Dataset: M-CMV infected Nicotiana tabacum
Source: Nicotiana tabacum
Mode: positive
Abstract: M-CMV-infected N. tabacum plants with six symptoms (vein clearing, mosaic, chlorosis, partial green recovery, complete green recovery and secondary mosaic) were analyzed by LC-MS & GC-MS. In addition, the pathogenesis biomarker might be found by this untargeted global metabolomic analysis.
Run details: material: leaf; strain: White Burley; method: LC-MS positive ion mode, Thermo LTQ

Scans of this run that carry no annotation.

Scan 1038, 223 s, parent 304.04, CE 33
199.05  22
285.17  11
286.34  25
286.98  100

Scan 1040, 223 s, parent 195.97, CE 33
163.03  23
163.96  100
177.14  8
178.12  6
179.04  4
181.68  4

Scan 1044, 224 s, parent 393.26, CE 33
148.98  100
150.01  68
185.11  63
200.87  25
203.06  78
231.08  52
273.16  59
280.01  39
374.09  35
375.31  51

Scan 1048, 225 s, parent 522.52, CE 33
192.02  15
193.16  5
227.12  5
328.12  11
329.23  100
330.30  21
331.26  6
503.49  22
504.49  45
505.46  22

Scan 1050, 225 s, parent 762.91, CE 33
391.35  3
393.28  100
686.63  15
687.59  3
730.01  5
730.62  29
731.77  11
744.54  8
745.67  5

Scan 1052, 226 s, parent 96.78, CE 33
69.03  2
96.93  100

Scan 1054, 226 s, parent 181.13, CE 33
131.93  6
133.01  71
133.99  100
134.94  24
148.98  6
161.91  5
162.90  29
164.07  3

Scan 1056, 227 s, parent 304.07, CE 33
199.08  20
285.74  10
286.81  100

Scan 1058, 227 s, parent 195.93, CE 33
163.14  24
163.96  100
177.12  9
177.98  5
178.92  4
181.68  5

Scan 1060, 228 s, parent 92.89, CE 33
60.91  22
92.84  100

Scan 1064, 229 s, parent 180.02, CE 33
131.96  26
133.06  100
134.02  74
135.01  11
147.98  4
150.97  15
152.02  7
161.05  9
162.15  17
163.08  83

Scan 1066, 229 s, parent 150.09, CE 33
116.87  1
121.04  1
122.00  6
123.14  14
130.24  4
131.03  17
131.96  20
133.07  4
148.08  1
149.94  100

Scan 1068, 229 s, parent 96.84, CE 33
95.93  100
96.91  100

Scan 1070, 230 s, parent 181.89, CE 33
133.07  51
134.02  100
134.95  41
135.98  5
148.98  4
150.07  5
162.05  3
162.95  7
164.07  8

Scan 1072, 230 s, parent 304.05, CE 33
166.10  4
199.11  22
270.93  8
285.19  7
286.23  14
286.87  100
288.88  3

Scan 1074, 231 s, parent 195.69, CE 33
134.10  3
149.96  5
163.17  47
163.99  100
167.15  10
177.04  17
178.00  7
179.10  6
181.56  6

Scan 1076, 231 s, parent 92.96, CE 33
60.90  24
74.82  1
92.94  100

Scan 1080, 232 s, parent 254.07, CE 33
149.01  4
236.90  100

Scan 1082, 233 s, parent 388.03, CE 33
191.21  100
208.93  19
313.36  10
324.27  28
325.31  16
341.40  14
355.22  16
369.41  24
370.57  85
371.38  48

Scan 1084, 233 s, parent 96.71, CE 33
95.91  100
96.84  87

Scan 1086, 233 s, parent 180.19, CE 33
132.01  16
132.98  91
133.95  100
135.03  17
148.09  3
151.11  3
160.99  7
162.07  11
163.05  60

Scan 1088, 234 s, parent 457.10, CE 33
133.02  7
191.07  47
209.07  18
403.29  5
420.72  4
421.37  25
439.06  100

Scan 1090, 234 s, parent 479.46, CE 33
289.26  11
393.38  9
435.42  100
436.41  15

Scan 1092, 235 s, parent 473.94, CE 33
297.26  36
311.26  31
328.24  100
343.30  29
427.31  48
429.38  24
455.25  56
456.46  36
457.26  31
463.81  24

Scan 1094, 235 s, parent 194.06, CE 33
164.95  4
165.99  100
167.06  9

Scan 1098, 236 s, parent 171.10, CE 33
71.82  14
88.90  100
123.87  4
125.02  3
142.08  9
152.04  6
152.99  15

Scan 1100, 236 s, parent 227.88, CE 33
158.93  6
191.14  3
195.08  13
196.04  4
199.14  11
200.30  3
209.09  30
210.11  16
211.06  100
213.17  4

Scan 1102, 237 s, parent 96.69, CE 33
95.92  100
97.01  85

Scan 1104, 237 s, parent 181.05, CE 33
132.09  8
133.06  71
134.05  100
135.06  19
148.97  5
161.07  3
162.11  7
163.12  31
164.18  3

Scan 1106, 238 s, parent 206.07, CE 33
187.15  7
188.92  100
